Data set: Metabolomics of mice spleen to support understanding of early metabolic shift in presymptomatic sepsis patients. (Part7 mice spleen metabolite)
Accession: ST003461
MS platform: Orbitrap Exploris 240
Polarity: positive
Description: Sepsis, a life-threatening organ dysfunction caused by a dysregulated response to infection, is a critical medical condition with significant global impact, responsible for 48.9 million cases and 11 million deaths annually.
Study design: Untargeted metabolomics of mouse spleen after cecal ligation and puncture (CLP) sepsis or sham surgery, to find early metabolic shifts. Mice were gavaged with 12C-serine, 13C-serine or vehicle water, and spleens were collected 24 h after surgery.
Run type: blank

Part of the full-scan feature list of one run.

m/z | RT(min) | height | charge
127.075 | 12.63 | 7.4e4 | -
230.183 | 12.63 | 6.1e4 | -
355.287 | 12.63 | 5.6e4 | -
614.484 | 12.64 | 6.7e4 | -
684.203 | 12.64 | 6.5e4 | -
670.233 | 12.64 | 6.2e4 | -
267.158 | 12.64 | 5.4e4 | -
422.348 | 12.64 | 5.3e4 | -
632.277 | 12.65 | 6.3e4 | -
469.329 | 12.65 | 6.2e4 | -
278.246 | 12.65 | 5.9e4 | -
672.526 | 12.66 | 2.2e5 | 1
804.490 | 12.66 | 8.7e4 | -
196.126 | 12.66 | 8.4e4 | -
538.539 | 12.66 | 6.0e4 | -
192.008 | 12.66 | 5.9e4 | -
163.075 | 12.67 | 7.2e4 | -
253.946 | 12.67 | 6.3e4 | -
522.753 | 12.68 | 7.2e4 | -
152.969 | 12.68 | 6.7e4 | -
207.159 | 12.68 | 5.9e4 | -
467.301 | 12.68 | 5.9e4 | -
467.803 | 12.68 | 5.8e4 | -
384.838 | 12.68 | 5.0e4 | -
628.499 | 12.69 | 3.0e5 | 1
573.358 | 12.69 | 8.3e4 | -
85.101 | 12.69 | 7.2e4 | -
556.442 | 12.69 | 6.6e4 | -
141.001 | 12.69 | 6.5e4 | -
155.118 | 12.69 | 5.0e4 | -
119.086 | 12.70 | 7.4e4 | -
225.185 | 12.70 | 6.8e4 | -
187.096 | 12.70 | 6.5e4 | -
93.070 | 12.70 | 5.9e4 | -
233.175 | 12.70 | 5.4e4 | -
511.328 | 12.72 | 6.4e4 | -
230.890 | 12.72 | 6.2e4 | -
155.047 | 12.73 | 6.6e4 | -
285.206 | 12.73 | 6.5e4 | -
89.964 | 12.73 | 6.1e4 | -
